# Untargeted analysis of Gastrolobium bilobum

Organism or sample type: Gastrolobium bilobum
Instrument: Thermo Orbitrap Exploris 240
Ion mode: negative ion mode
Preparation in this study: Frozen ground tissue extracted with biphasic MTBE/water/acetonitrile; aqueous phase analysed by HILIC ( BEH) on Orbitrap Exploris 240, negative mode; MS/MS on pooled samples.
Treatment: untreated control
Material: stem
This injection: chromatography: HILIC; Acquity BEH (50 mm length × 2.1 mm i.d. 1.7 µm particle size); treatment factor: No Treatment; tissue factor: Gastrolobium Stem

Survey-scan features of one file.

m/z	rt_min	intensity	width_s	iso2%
227.0573	1.00	9.0e5	1	-
392.1199	1.00	6.6e5	3	-
218.1034	1.00	1.8e6	3	-
410.1305	1.00	1.5e6	3	-
91.0036	1.01	4.1e7	4	-
91.0036	1.03	4.1e7	1	-
111.0087	1.03	1.6e6	3	-
91.0036	1.04	4.0e7	1	-
270.9459	1.04	1.0e7	4	98
227.9998	1.04	2.1e6	6	-
240.9966	1.05	7.5e5	6	-
290.9447	1.05	7.9e5	6	-
226.9964	1.06	2.8e7	6	-
228.9936	1.06	1.1e7	6	-
61.9885	1.06	1.8e6	1	-
254.0153	1.06	4.1e7	6	2
111.0091	1.06	1.8e6	1	-
229.9969	1.06	7.3e5	6	-
61.9884	1.07	2.2e6	2	-
85.0295	1.07	8.6e5	5	-
236.0048	1.07	4.6e6	6	-
91.0036	1.07	4.1e7	1	-
305.0126	1.07	1.1e7	7	3
99.0087	1.07	6.1e6	8	-
112.9862	1.07	2.9e6	1	-
191.0197	1.07	2.3e6	7	-
355.0095	1.07	2.3e6	8	-
111.0087	1.08	2.0e6	1	-
383.0468	1.08	9.0e6	4	4
208.9858	1.08	1.8e6	4	35
85.0295	1.08	9.0e5	3	-
365.0361	1.08	1.5e7	4	4
175.0248	1.08	8.2e5	3	-
347.0256	1.08	1.5e7	2	3
173.0091	1.09	1.7e7	5	2
129.0193	1.09	3.4e6	7	-
312.0950	1.09	2.8e6	5	-
287.0021	1.09	2.0e6	3	-
91.0036	1.09	4.2e7	3	-
237.0252	1.09	6.3e6	7	-
219.0146	1.09	4.5e6	6	-
142.9986	1.10	2.9e6	3	-
111.0088	1.10	1.9e6	2	-
194.1034	1.10	5.8e6	2	-
177.0405	1.10	7.3e5	3	-
223.0459	1.11	1.8e6	2	-
92.0070	1.11	1.1e6	11	-
91.0036	1.14	4.1e7	1	-
254.0154	1.14	1.8e7	5	-
226.9964	1.14	7.0e6	4	2
99.0088	1.14	2.0e6	3	-
112.9856	1.15	3.2e6	6	-
91.0036	1.16	4.2e7	1	-
132.8678	1.16	6.2e5	3	-
289.0678	1.17	3.5e6	3	2
243.0623	1.17	2.6e6	3	-
61.9884	1.17	2.6e6	3	-
279.0390	1.17	1.9e6	3	-
357.0552	1.18	2.0e6	3	4
306.0579	1.18	1.3e7	3	-
91.0036	1.19	4.2e7	1	-
99.0088	1.19	6.3e5	3	-
91.0036	1.22	4.1e7	1	-
146.9660	1.22	8.1e5	6	-
214.8800	1.22	3.7e6	6	31
241.8990	1.22	1.5e6	4	-
132.8678	1.22	7.4e5	4	-
61.9884	1.23	3.7e6	5	-
91.0036	1.24	4.2e7	2	-
61.9884	1.26	3.7e6	2	-
146.9386	1.26	7.0e5	31	-
92.0069	1.26	9.6e5	1	-
190.9284	1.26	1.9e6	32	-
89.0244	1.26	6.2e5	10	-
112.9856	1.27	3.5e6	6	-
132.8679	1.27	1.0e6	3	-
117.0193	1.28	9.8e5	1	-
91.0036	1.29	4.7e7	3	-
61.9884	1.29	2.9e6	2	-
132.8679	1.29	1.1e6	1	-
309.0575	1.29	1.1e7	2	2
292.0675	1.29	1.8e6	2	3
282.0386	1.29	1.3e6	2	33
117.0193	1.30	4.8e6	1	-
112.9856	1.30	3.2e6	1	-
360.0549	1.30	1.3e6	2	-
103.0037	1.30	6.3e5	1	-
364.0887	1.30	1.4e6	1	4
117.0193	1.31	6.5e6	1	1
112.9856	1.31	3.2e6	1	-
103.0036	1.31	1.3e6	1	-
91.0036	1.32	4.4e7	1	-
103.0037	1.32	1.4e6	1	-
132.8679	1.32	1.3e6	2	-
132.8679	1.33	1.4e6	1	-
91.0036	1.34	4.4e7	1	-
132.8679	1.34	1.5e6	1	-
464.1409	1.35	7.1e5	1	-
87.0087	1.36	6.4e5	1	-
61.9884	1.36	3.3e6	2	-
